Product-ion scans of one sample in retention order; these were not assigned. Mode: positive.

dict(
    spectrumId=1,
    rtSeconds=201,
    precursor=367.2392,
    ms2=[(105.0338,5),(109.0987,3),(135.0254,3),(136.0763,3),(163.0401,2),(167.0681,5),(179.0292,2),(185.1161,4),(191.0601,2),(192.1499,3),(194.0341,3),(194.0756,2),(195.0995,3),(207.1000,4),(208.0797,3),(208.1112,3),(210.1122,3),(243.0986,4),(251.1281,9),(266.1574,3),(291.1628,3),(293.1347,4),(309.1721,11),(327.1681,3),(351.2104,3),(356.6938,3),(365.1352,100),(365.1923,15)]
)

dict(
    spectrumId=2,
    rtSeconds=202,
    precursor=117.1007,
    ms2=[(89.0612,100),(97.9937,33),(115.0526,71),(115.0867,41)]
)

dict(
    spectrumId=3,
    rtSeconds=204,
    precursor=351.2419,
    ms2=[(107.0462,34),(109.0633,77),(122.1053,31),(133.0986,40),(145.0249,38),(167.1065,35),(173.0465,32),(190.9995,34),(204.1065,38),(209.0694,57),(217.1413,35),(232.0814,38),(235.0950,40),(271.1208,43),(276.0760,32),(277.1474,32),(289.0997,35),(291.1587,58),(307.0221,35),(307.1429,86),(308.1484,40),(315.1222,35),(317.1584,32),(331.2168,45),(332.2074,42),(333.1575,52),(349.1562,100),(349.1950,80)]
)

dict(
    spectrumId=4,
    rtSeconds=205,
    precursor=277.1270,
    ms2=[(108.0565,27),(111.0845,36),(115.0014,32),(115.0524,31),(121.0316,30),(126.0584,30),(130.0450,28),(153.0951,36),(163.0730,32),(167.0731,32),(178.0638,55),(186.0910,31),(195.0655,30),(215.0845,31),(217.1057,32),(223.1679,28),(226.0044,34),(239.0764,28),(239.1071,41),(241.1806,68),(245.1272,28),(249.0838,30),(261.1553,31),(262.1390,100),(262.1891,30),(275.1617,30),(275.2112,35),(275.2607,28)]
)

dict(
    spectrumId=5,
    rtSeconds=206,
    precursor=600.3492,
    ms2=[(99.0554,43),(129.1029,63),(135.0855,41),(141.0588,40),(146.0876,41),(155.0671,40),(159.0758,48),(186.1196,60),(187.0715,65),(192.1141,43),(215.0992,57),(237.1315,41),(261.1170,40),(266.0601,40),(269.1577,40),(283.1125,56),(286.1409,49),(337.0991,90),(358.1635,71),(362.1176,43),(365.1340,86),(399.1383,60),(435.2560,41),(445.0958,43),(568.6421,43),(568.8096,60),(568.9709,100),(597.6062,51)]
)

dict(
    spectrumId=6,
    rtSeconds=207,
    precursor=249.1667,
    ms2=[(95.0502,62),(106.0735,56),(122.0681,56),(123.0762,51),(129.0381,56),(129.0697,59),(152.0638,51),(153.1297,59),(155.1043,56),(169.0993,56),(173.0990,49),(176.0833,49),(183.0848,49),(230.0999,67),(238.0509,49),(247.0915,46),(247.1299,100),(247.1518,82)]
)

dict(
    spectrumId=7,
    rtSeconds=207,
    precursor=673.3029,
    ms2=[(88.9787,8),(117.0681,9),(125.0601,12),(129.1014,14),(130.0859,14),(135.1202,8),(137.0595,19),(151.0395,75),(152.0442,10),(153.0549,8),(169.0506,10),(181.0494,84),(182.0532,16),(188.1337,10),(199.0602,11),(211.0633,9),(288.1711,8),(297.1570,10),(313.0900,100),(313.1491,9),(314.0883,13),(325.0976,9),(331.1531,21),(343.1016,31),(343.1497,14),(421.1633,8),(453.0251,9),(535.3057,9)]
)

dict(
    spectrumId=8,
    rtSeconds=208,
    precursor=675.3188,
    ms2=[(97.0304,2),(123.0450,3),(125.0594,2),(129.0697,2),(129.1006,2),(137.0602,6),(145.0609,2),(151.0389,100),(152.0437,9),(163.0734,4),(169.0496,13),(170.0538,2),(181.0481,3),(247.0980,2),(277.0718,3),(295.0821,7),(295.1339,4),(313.0922,66),(314.0968,12),(327.1600,12),(328.1635,3),(335.1830,3),(337.1033,9),(345.1701,6),(346.1753,3),(365.1365,14),(366.1378,2),(421.1656,2)]
)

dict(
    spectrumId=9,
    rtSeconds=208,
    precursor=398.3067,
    ms2=[(103.0758,28),(129.0920,49),(131.0696,19),(132.0685,17),(135.0907,20),(147.1015,100),(148.1088,20),(150.0600,16),(173.1161,23),(177.1158,44),(181.0513,17),(205.1276,19),(223.0939,16),(235.1569,25),(248.0496,16),(260.0977,17),(268.2179,16),(275.1059,17),(277.0937,17),(291.7088,22),(295.0631,16),(305.2274,16),(341.0938,17),(343.1937,17),(356.2810,17),(381.2509,62),(382.2469,30),(396.2043,22)]
)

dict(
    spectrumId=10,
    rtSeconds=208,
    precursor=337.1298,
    ms2=[(119.0881,28),(137.0917,22),(145.0489,23),(152.0417,30),(159.0111,28),(167.1092,24),(175.1190,22),(184.0680,24),(187.0743,24),(189.0674,32),(191.1261,26),(207.1378,28),(209.0990,23),(237.0795,30),(243.9242,32),(251.0931,23),(257.2422,22),(279.1138,22),(280.2022,23),(285.0609,24),(291.1638,23),(300.1978,25),(308.1207,23),(315.0518,24),(319.1804,23),(321.2150,24),(335.1826,100),(335.2986,29)]
)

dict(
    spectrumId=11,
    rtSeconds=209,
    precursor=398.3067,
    ms2=[(103.0749,38),(115.0548,25),(120.0795,23),(129.0903,54),(133.0884,47),(135.0832,22),(147.1016,100),(173.1151,24),(175.1137,37),(191.1269,40),(197.0897,24),(200.1072,22),(204.0953,23),(211.1134,24),(221.1353,59),(224.0946,25),(235.1304,26),(272.1460,24),(277.1206,22),(285.1012,29),(343.1495,36),(360.2662,23),(362.2010,23),(363.2168,26),(381.2487,52),(392.2057,27),(395.2491,26),(396.2124,44)]
)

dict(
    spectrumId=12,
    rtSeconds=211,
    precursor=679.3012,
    ms2=[(123.0860,5),(143.1199,7),(155.1191,8),(190.1132,5),(211.1395,6),(250.0545,5),(335.1871,9),(337.1049,38),(337.2009,7),(338.1060,17),(365.1377,100),(366.1399,25),(367.1407,7),(431.0891,5),(450.2532,5),(451.5028,5),(486.2828,5),(487.9151,5),(540.2943,6),(545.6963,5),(551.9562,5),(556.2150,5),(556.2853,6),(561.3519,5),(591.0049,5),(600.3506,5),(664.2423,5),(675.3514,5)]
)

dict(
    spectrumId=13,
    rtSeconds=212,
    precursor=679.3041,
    ms2=[(93.0699,5),(129.1028,7),(175.1400,5),(195.1545,6),(209.0731,5),(243.0895,5),(315.2000,5),(335.1863,7),(337.1037,49),(338.1103,12),(339.1041,7),(365.1363,100),(365.1943,7),(366.0858,5),(366.1372,22),(375.2070,5),(437.2741,5),(465.1483,5),(480.5823,5),(503.0411,5),(503.3265,6),(509.2899,5),(518.2442,6),(524.2769,5),(539.3195,5),(611.8628,7),(630.9333,5),(672.4041,5)]
)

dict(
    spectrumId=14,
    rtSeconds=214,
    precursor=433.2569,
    ms2=[(107.0490,54),(131.0493,20),(133.0479,6),(133.0654,6),(144.0592,7),(145.0642,6),(147.0823,7),(149.0589,9),(157.0672,10),(158.0680,9),(173.0570,8),(173.0943,7),(187.1114,11),(205.0877,6),(213.1291,6),(243.1036,6),(245.1375,8),(251.1592,6),(305.1540,11),(307.1690,100),(308.1721,26),(319.1676,9),(349.1808,24),(350.1878,6),(361.1788,25),(362.1872,8),(379.1903,10),(401.1806,10)]
)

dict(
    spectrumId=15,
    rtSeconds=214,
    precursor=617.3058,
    ms2=[(106.0489,38),(108.0524,86),(135.0485,41),(137.1359,38),(143.1206,38),(197.0104,39),(238.0999,38),(244.1508,39),(275.0728,38),(349.1937,41),(355.1184,52),(385.7240,52),(401.2462,39),(414.2494,41),(453.2195,39),(470.6747,50),(479.8199,39),(494.8033,41),(526.3228,39),(544.2897,44),(547.2159,53),(547.3135,47),(563.9360,41),(614.2451,42),(614.7541,100),(615.2408,41),(615.6357,48),(615.7410,42)]
)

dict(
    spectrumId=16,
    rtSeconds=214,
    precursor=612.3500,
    ms2=[(107.0490,35),(115.0411,32),(131.0468,17),(133.0529,21),(143.0825,11),(150.0733,14),(189.1248,14),(211.1152,10),(213.0707,13),(213.1229,14),(241.0904,12),(259.0984,14),(267.1543,18),(283.1685,100),(284.1707,38),(295.0984,25),(307.1682,70),(325.1828,13),(343.1947,14),(349.1733,12),(361.1798,12),(379.1831,22),(380.1898,20),(528.0621,11),(562.8412,11),(586.0272,12),(609.2217,15),(610.2457,11)]
)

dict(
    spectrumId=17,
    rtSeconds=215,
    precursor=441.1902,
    ms2=[(103.0585,64),(119.0490,61),(123.0387,64),(123.0762,64),(124.0840,100),(141.0210,61),(147.1040,69),(158.0659,61),(160.9978,69),(163.0730,64),(174.1205,69),(195.1267,81),(207.0942,67),(217.8216,69),(220.0013,61),(230.0725,72),(249.1945,67),(255.1418,64),(291.2199,64),(327.1104,67),(327.1967,72),(343.1235,69),(347.1199,72),(359.2328,64),(377.0810,64),(427.0941,64),(439.2237,86),(439.2658,78)]
)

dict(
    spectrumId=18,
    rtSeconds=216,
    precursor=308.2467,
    ms2=[(94.0645,38),(95.0909,27),(115.0547,25),(122.0617,100),(123.0666,23),(134.0638,25),(136.0758,78),(137.0584,25),(137.0834,67),(143.1063,23),(147.0817,26),(148.0720,27),(150.0917,24),(192.1415,29),(208.1255,26),(214.0615,25),(224.0749,24),(225.1058,23),(229.1158,27),(233.1517,28),(245.1585,29),(247.0736,24),(249.1060,25),(251.1009,23),(251.1498,25),(263.1914,26),(291.1913,24),(306.1810,24)]
)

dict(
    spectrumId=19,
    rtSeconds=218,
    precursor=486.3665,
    ms2=[(102.9677,43),(103.0746,100),(109.1007,38),(128.0597,38),(129.0931,41),(137.0940,38),(147.1013,100),(173.1198,78),(177.1109,64),(183.1035,47),(185.1187,48),(191.1292,71),(217.1445,41),(220.1222,40),(221.1350,55),(234.0766,59),(241.0881,45),(254.1694,67),(255.0624,48),(269.1287,43),(272.0278,40),(309.1859,40),(333.1721,45),(379.1067,40),(379.1570,41),(427.1228,40),(445.1670,45),(484.6793,41)]
)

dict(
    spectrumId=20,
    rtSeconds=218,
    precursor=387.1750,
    ms2=[(167.0699,29),(189.0712,13),(191.0746,19),(195.0642,17),(203.0725,18),(205.0663,22),(207.0827,13),(215.0699,17),(223.0744,13),(250.0673,14),(263.0732,13),(275.0681,15),(291.1057,29),(293.0847,13),(305.0823,18),(307.0945,27),(308.1029,12),(309.1165,18),(319.0961,28),(337.1077,100),(338.1111,15),(339.1195,19),(351.1215,40),(357.1339,18),(369.1329,37),(370.1446,14),(371.1312,13),(385.2194,16)]
)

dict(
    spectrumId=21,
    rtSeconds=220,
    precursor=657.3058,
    ms2=[(105.0670,5),(107.0501,5),(129.0998,5),(133.0669,5),(153.0565,6),(157.0634,6),(166.0903,5),(171.0837,5),(175.1150,5),(181.0493,100),(182.0509,12),(183.0509,6),(199.0627,5),(213.1200,4),(265.1657,4),(283.0832,7),(284.9299,4),(297.1482,10),(321.1469,7),(339.1580,11),(343.1019,34),(344.1034,8),(397.2260,6),(401.1227,5),(563.9879,4),(583.3638,4),(639.2387,5),(652.4885,4)]
)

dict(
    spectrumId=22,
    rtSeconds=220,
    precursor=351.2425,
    ms2=[(105.0692,33),(109.0716,37),(129.0674,37),(135.0808,38),(137.0637,47),(147.1106,42),(155.0868,33),(159.0285,33),(168.0898,33),(169.0992,37),(181.0512,33),(193.1212,38),(197.1175,40),(213.0910,33),(213.1113,35),(240.0458,37),(249.0525,35),(268.1559,43),(270.8289,38),(274.1832,33),(285.1868,50),(297.1945,35),(299.7638,37),(308.1659,42),(319.0875,35),(331.2008,40),(333.1963,35),(349.1855,100)]
)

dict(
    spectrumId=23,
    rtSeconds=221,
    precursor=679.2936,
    ms2=[(107.0473,7),(117.0728,8),(123.0431,5),(124.0707,6),(143.0825,5),(157.0889,4),(197.1426,5),(246.1368,5),(259.8347,7),(310.1620,5),(315.1884,5),(337.1053,38),(337.1593,8),(337.1925,6),(337.2185,7),(338.1129,11),(347.1977,5),(365.1354,100),(366.1390,28),(367.1446,6),(387.2249,5),(420.2477,5),(490.2937,5),(535.3422,6),(603.8679,5),(627.0838,5),(655.3865,5),(669.1343,5)]
)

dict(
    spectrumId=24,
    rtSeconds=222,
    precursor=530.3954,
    ms2=[(103.0761,53),(122.0350,57),(123.0805,47),(129.0885,70),(133.0894,49),(147.1023,49),(149.0575,51),(151.0772,55),(155.0224,55),(165.1181,53),(174.0365,47),(207.1246,51),(212.0908,57),(217.1361,85),(245.0743,79),(261.0442,55),(261.1727,81),(265.1643,57),(289.1538,51),(305.1785,51),(313.1016,49),(321.1793,47),(323.0167,47),(335.1782,57),(337.0971,53),(481.0181,53),(513.3249,100),(523.8488,51)]
)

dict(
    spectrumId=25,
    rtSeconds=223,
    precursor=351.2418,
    ms2=[(99.0454,19),(110.0392,18),(115.0538,20),(119.0872,18),(134.0498,20),(135.0022,20),(147.1178,23),(165.0976,19),(171.1165,22),(177.0897,18),(177.1188,23),(186.0694,20),(193.0869,20),(196.1026,23),(207.1284,20),(208.8660,20),(211.1451,18),(213.1112,20),(217.1471,20),(245.0711,25),(257.1878,18),(279.2697,18),(301.1594,18),(333.1992,20),(335.1564,31),(335.2292,21),(349.1668,23),(349.2000,100)]
)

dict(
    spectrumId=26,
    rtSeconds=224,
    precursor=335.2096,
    ms2=[(105.0312,98),(106.0394,56),(107.0853,43),(121.0881,39),(147.0431,43),(148.1009,37),(149.0569,100),(149.0898,35),(150.0640,44),(151.0626,44),(163.1060,35),(164.1181,43),(176.1201,48),(193.0548,44),(195.0600,37),(207.1113,39),(212.0677,46),(213.2042,35),(247.0797,37),(256.1240,43),(271.1006,39),(275.1585,37),(288.1574,44),(292.0925,39),(298.2030,44),(306.2110,39),(309.7210,43),(315.1666,39)]
)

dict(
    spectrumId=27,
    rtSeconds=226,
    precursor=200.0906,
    ms2=[(91.0542,46),(92.0566,13),(95.0909,6),(105.0664,5),(117.9366,5),(127.0740,5),(128.9523,5),(138.1015,5),(140.1488,5),(144.1380,5),(155.0168,100),(156.0171,9),(157.0123,8),(158.0023,5),(158.0388,5),(158.9549,5),(163.1111,6),(172.0450,9),(178.0807,5),(181.1155,6),(182.9626,6),(183.1077,7),(192.9831,5),(193.0964,5),(198.0957,4)]
)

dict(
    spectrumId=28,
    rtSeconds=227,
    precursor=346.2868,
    ms2=[(105.0337,23),(106.0362,22),(109.1002,10),(131.0850,20),(135.0786,12),(149.0967,25),(151.1130,10),(155.1083,11),(163.0760,22),(164.0808,33),(165.0794,16),(167.1110,10),(169.1225,12),(177.0925,13),(177.1276,11),(193.1590,12),(194.1588,9),(211.1699,91),(235.2067,10),(257.1886,10),(275.2037,14),(293.2135,59),(294.2135,14),(310.2354,10),(311.2240,100),(312.2276,42),(321.0952,20),(327.1769,18)]
)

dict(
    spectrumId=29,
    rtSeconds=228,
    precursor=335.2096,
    ms2=[(107.0702,22),(116.0721,19),(123.0453,23),(137.0638,24),(147.0461,19),(149.0605,100),(150.0625,68),(165.0963,20),(171.1193,19),(175.0690,19),(176.0569,18),(185.1188,19),(205.1248,22),(210.1238,27),(223.1384,20),(233.1104,19),(235.0969,26),(245.1063,24),(257.0860,24),(262.1345,19),(277.1490,27),(287.1156,20),(299.0743,18),(300.0876,23),(305.0885,19),(311.1153,23),(319.1978,19),(324.1579,19)]
)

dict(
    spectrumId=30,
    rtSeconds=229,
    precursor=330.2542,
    ms2=[(105.0340,38),(125.0604,19),(127.1121,13),(134.0453,8),(135.1179,8),(149.0598,100),(150.0708,8),(152.0564,8),(156.1087,9),(193.0936,9),(197.1193,15),(209.1191,39),(210.1230,11),(211.0788,8),(224.0451,8),(246.0995,8),(265.0526,8),(265.1788,8),(277.1779,12),(283.0772,9),(295.1899,80),(296.1901,37),(297.1938,12),(299.0902,8),(302.0540,8),(311.1889,8),(315.1048,9),(322.6884,8)]
)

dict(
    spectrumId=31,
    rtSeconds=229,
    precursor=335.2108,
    ms2=[(105.0705,31),(106.0448,25),(107.0381,26),(107.0813,24),(114.0822,27),(118.0641,24),(124.9693,24),(125.0538,26),(139.0799,26),(141.0919,24),(149.0587,65),(150.0629,100),(155.0399,36),(161.1341,27),(163.1061,27),(169.1018,25),(171.0282,24),(181.0995,30),(193.0909,25),(231.0992,35),(273.1604,26),(275.1191,26),(297.2392,31),(298.2238,26),(305.0815,31),(333.1324,25),(333.1686,26),(333.2049,25)]
)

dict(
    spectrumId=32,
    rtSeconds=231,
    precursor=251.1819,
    ms2=[(95.0637,47),(96.9964,42),(103.0525,41),(105.0329,73),(109.0301,41),(119.0859,36),(128.0643,42),(143.1063,39),(152.1153,34),(162.0692,36),(182.0505,37),(210.1439,34),(211.1048,44),(217.1209,34),(231.1052,36),(231.1838,36),(234.1543,32),(235.1334,41),(249.1462,100)]
)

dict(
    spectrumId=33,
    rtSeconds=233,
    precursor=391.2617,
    ms2=[(91.0555,7),(105.0705,8),(123.1027,8),(125.0984,7),(137.0894,9),(139.0717,9),(149.0243,10),(157.0853,12),(173.1303,7),(203.1364,7),(213.1140,24),(214.1174,9),(215.1304,7),(217.1445,21),(229.1418,7),(231.1225,32),(245.1424,20),(246.0683,9),(250.1332,7),(284.9871,7),(321.2934,8),(340.1508,7),(354.2424,7),(355.2138,32),(356.2132,24),(373.2224,100),(374.2302,26),(389.1964,12)]
)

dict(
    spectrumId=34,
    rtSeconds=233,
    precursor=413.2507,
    ms2=[(113.0589,23),(125.1003,23),(151.1116,26),(165.0901,26),(167.0681,24),(182.0918,24),(191.1151,28),(195.1407,29),(209.0789,24),(215.0022,27),(217.0869,29),(218.1680,26),(221.1530,26),(263.1817,26),(269.1304,31),(286.1227,24),(291.1623,30),(293.1333,26),(339.1980,26),(340.1948,30),(351.1437,48),(371.1628,26),(381.1536,29),(381.2739,26),(393.2167,29),(397.2475,24),(410.2571,26),(411.1657,100)]
)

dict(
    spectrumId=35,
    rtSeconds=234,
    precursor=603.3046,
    ms2=[(109.1007,3),(113.0630,3),(125.1049,3),(129.1052,5),(155.0992,3),(186.1183,3),(192.1278,3),(207.1400,3),(209.1737,3),(261.1124,15),(276.2248,3),(290.1521,3),(290.1792,3),(302.1299,3),(319.9369,3),(335.2002,3),(365.1364,100),(366.1380,32),(366.1944,3),(367.0919,3),(367.1450,4),(383.8987,3),(410.1362,3),(441.2660,3),(453.6937,4),(496.6713,3),(518.1899,3),(600.0582,3)]
)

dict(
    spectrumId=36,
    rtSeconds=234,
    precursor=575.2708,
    ms2=[(110.0727,4),(119.0512,4),(130.1062,4),(133.9693,4),(149.0582,5),(165.0568,4),(193.0493,6),(211.1134,4),(261.1096,32),(262.1110,12),(263.1159,6),(303.1848,4),(318.0549,4),(322.1777,4),(335.1836,6),(336.1910,4),(337.1056,100),(338.1081,31),(339.1060,5),(340.0809,6),(357.7196,5),(365.1398,9),(367.1365,4),(383.1376,4),(456.2169,4),(506.7938,5),(522.4393,4),(573.3041,6)]
)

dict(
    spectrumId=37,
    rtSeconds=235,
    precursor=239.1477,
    ms2=[(103.0585,3),(105.0335,40),(105.0704,3),(106.0394,3),(115.0547,4),(119.0837,3),(123.0409,3),(123.0784,4),(135.0485,4),(151.0333,3),(152.1103,3),(163.0765,100),(164.0806,11),(165.0764,3),(173.9816,3),(196.0220,5),(202.1090,4),(208.1026,4),(222.1505,3),(223.1675,3),(228.1196,4)]
)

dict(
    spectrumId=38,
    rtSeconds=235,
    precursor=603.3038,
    ms2=[(97.0650,6),(105.0725,6),(155.1042,6),(183.1197,6),(184.1246,8),(185.1052,6),(193.1267,6),(238.1459,6),(250.1519,6),(261.1113,12),(262.1151,16),(269.1498,6),(274.0614,6),(293.1877,6),(297.1602,6),(301.6773,6),(349.2016,6),(356.2171,6),(361.1683,6),(365.1348,100),(365.2304,6),(366.1399,32),(371.1972,6),(387.1420,7),(389.8310,7),(480.4996,6),(490.7650,6),(560.2782,6)]
)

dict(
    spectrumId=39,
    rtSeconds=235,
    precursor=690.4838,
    ms2=[(117.0703,17),(163.0730,23),(169.1044,18),(171.1202,18),(197.1187,37),(199.0707,27),(201.1170,26),(215.1268,100),(216.1342,30),(303.1771,24),(309.8645,18),(340.1417,23),(344.1223,20),(347.2102,21),(349.1920,17),(364.8847,18),(389.2189,19),(406.2118,18),(432.2580,18),(554.7903,30),(594.9990,20),(616.0107,18),(654.5573,17),(655.3911,31),(656.5579,18),(666.0368,17),(673.3970,39),(688.3316,18)]
)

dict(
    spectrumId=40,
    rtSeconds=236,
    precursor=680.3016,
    ms2=[(105.0725,2),(133.0275,2),(141.0705,4),(143.1134,2),(145.0920,2),(147.1178,2),(159.0802,2),(175.1156,3),(186.1264,3),(187.1041,2),(194.1191,3),(199.1108,2),(210.1496,2),(229.1658,2),(291.1574,2),(335.1830,4),(337.1043,32),(338.1066,9),(341.2200,2),(365.1361,100),(366.1408,14),(367.1419,4),(439.7805,2),(468.7271,3),(483.9180,2),(585.6903,3),(588.8172,2),(677.3452,3)]
)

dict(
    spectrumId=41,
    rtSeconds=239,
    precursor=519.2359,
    ms2=[(137.0591,58),(153.0263,60),(163.1086,55),(185.0160,55),(197.1622,58),(245.1833,58),(251.0784,62),(255.1577,65),(261.1106,100),(279.2386,55),(281.1836,73),(282.1045,58),(283.1573,58),(396.1727,58),(398.1624,68),(400.1955,65),(401.2303,77),(404.1987,55),(436.1730,68),(441.2660,53),(463.2743,53),(467.1917,55),(471.2399,53),(498.4897,70),(501.2278,60),(507.5057,60),(517.0274,70),(517.6650,68)]
)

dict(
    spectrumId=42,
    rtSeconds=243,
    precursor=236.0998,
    ms2=[(105.0337,25),(111.0454,3),(114.0674,1),(117.0337,1),(117.0910,10),(118.9992,2),(120.9963,3),(123.0427,5),(124.0521,1),(137.0615,1),(139.0060,1),(141.0208,3),(145.0162,2),(155.0693,8),(159.0713,1),(162.8472,1),(163.0269,6),(163.0756,100),(173.0807,1),(174.0734,1),(186.0560,1),(193.0522,1),(199.0932,1),(214.0892,1),(216.0942,1),(219.1464,2),(234.0950,2),(234.1224,2)]
)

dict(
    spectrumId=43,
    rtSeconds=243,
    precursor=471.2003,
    ms2=[(125.0983,30),(139.0776,21),(191.0519,26),(195.0990,20),(199.0792,20),(201.1266,21),(207.1401,32),(229.0786,20),(234.0737,26),(236.0869,43),(261.1109,100),(266.1413,21),(275.1290,23),(280.1578,21),(289.1710,20),(300.1255,21),(322.1458,23),(324.0828,22),(331.1649,23),(356.1159,24),(361.1121,21),(365.2040,20),(376.0853,21),(423.1835,23),(435.3100,31),(450.2871,21),(467.2779,22),(469.2508,24)]
)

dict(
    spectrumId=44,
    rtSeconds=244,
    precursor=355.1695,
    ms2=[(99.0435,7),(104.0296,7),(105.0684,7),(107.0853,7),(113.0947,7),(123.1127,7),(137.0567,7),(153.0164,7),(155.0447,8),(155.0743,18),(164.9980,7),(192.0919,8),(195.1433,8),(197.0086,7),(203.0597,8),(225.1087,8),(226.0852,8),(235.0876,8),(236.0808,100),(237.0794,23),(238.1612,7),(247.0922,11),(258.1034,7),(283.0837,7),(309.2033,7),(323.1812,7),(353.0988,8),(353.1988,14)]
)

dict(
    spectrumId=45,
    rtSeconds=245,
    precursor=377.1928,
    ms2=[(105.0351,9),(121.0618,4),(124.0485,5),(141.1154,7),(146.0706,4),(160.9898,7),(173.0151,6),(179.0019,8),(191.0569,4),(197.0123,5),(198.0900,4),(205.0933,5),(206.0877,4),(208.9925,5),(215.0195,5),(230.1208,4),(237.0762,4),(237.1374,4),(255.1068,5),(258.0590,5),(258.1015,100),(259.1032,8),(266.0794,5),(277.0729,12),(295.0855,15),(313.0911,5),(359.2138,5),(375.1438,5)]
)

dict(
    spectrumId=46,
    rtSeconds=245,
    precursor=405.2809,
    ms2=[(105.0704,8),(125.0959,13),(126.0996,9),(141.0610,10),(143.1058,21),(163.0746,10),(171.1002,35),(171.1399,9),(175.0978,9),(189.1114,16),(195.1433,10),(217.1432,86),(218.1444,14),(227.1281,18),(228.1290,29),(245.1381,81),(246.1415,22),(293.1671,10),(310.1234,9),(313.1136,9),(329.1631,9),(350.2085,9),(369.2247,22),(370.2358,17),(387.2375,100),(388.2401,28),(389.2343,9),(403.2079,16)]
)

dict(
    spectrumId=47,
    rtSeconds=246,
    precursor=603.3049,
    ms2=[(147.0768,4),(153.0534,2),(176.0963,2),(261.1100,23),(262.1115,5),(264.9521,2),(265.1657,2),(308.8503,2),(316.1855,2),(333.6949,2),(365.1350,100),(365.1920,3),(366.1385,22),(367.1415,7),(387.1270,3),(389.2031,2),(401.2661,3),(404.1747,2),(405.2666,2),(437.6732,2),(441.9345,2),(444.0980,2),(465.2898,3),(488.2575,2),(489.6996,2),(523.3121,3),(560.5040,2),(583.2821,2)]
)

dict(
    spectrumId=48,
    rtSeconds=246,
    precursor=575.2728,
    ms2=[(121.0662,6),(131.0878,6),(172.0046,5),(212.0851,6),(222.1208,6),(227.1057,5),(227.1776,5),(250.1456,6),(259.1122,8),(261.1086,71),(261.1656,5),(262.1159,8),(292.1808,6),(299.1720,6),(329.2065,6),(337.1050,100),(337.1949,6),(338.1086,22),(339.1222,8),(339.1759,6),(358.0868,11),(359.0746,5),(365.1378,28),(395.1760,6),(411.7362,6),(444.3200,7),(521.3604,8),(535.3743,6)]
)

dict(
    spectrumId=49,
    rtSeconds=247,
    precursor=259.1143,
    ms2=[(105.0695,13),(106.0428,15),(106.0870,40),(107.0916,18),(143.1064,17),(158.9208,15),(163.0786,35),(164.0802,16),(167.1417,18),(179.0637,19),(181.0834,16),(193.1627,20),(194.9158,23),(199.1710,100),(207.1400,18),(211.0210,18),(213.2072,21),(222.1535,16),(231.1022,15),(234.1102,16),(243.0617,18),(253.0312,16),(257.2422,12)]
)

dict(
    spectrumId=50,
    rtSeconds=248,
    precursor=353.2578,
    ms2=[(123.0784,21),(133.0987,24),(151.0920,20),(163.0782,21),(177.1004,24),(178.1259,24),(189.1112,22),(189.1303,25),(193.1212,22),(209.0588,26),(212.0678,20),(213.0969,27),(223.0760,20),(224.1047,22),(227.1358,21),(227.1808,20),(237.0366,20),(257.0860,21),(259.1686,22),(260.1233,21),(284.1151,20),(291.0775,28),(291.1080,25),(310.1061,21),(314.1667,23),(351.0129,25),(351.1359,21),(351.2127,100)]
)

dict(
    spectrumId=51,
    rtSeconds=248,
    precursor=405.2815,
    ms2=[(107.0844,2),(119.0881,2),(125.0957,6),(143.1053,2),(171.1026,8),(172.1041,1),(189.1121,8),(199.1314,5),(217.1430,16),(218.1489,2),(227.1285,19),(228.1264,4),(235.1029,1),(238.0753,2),(245.1386,27),(246.1400,7),(256.1622,1),(277.1740,2),(326.2875,1),(327.1536,1),(365.1484,2),(369.2277,18),(370.2323,6),(387.2379,100),(388.2417,20),(389.2400,4),(403.1980,3),(403.2322,2)]
)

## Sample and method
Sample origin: Homo sapiens
Instrument: maXis
Material: skin swab
Project: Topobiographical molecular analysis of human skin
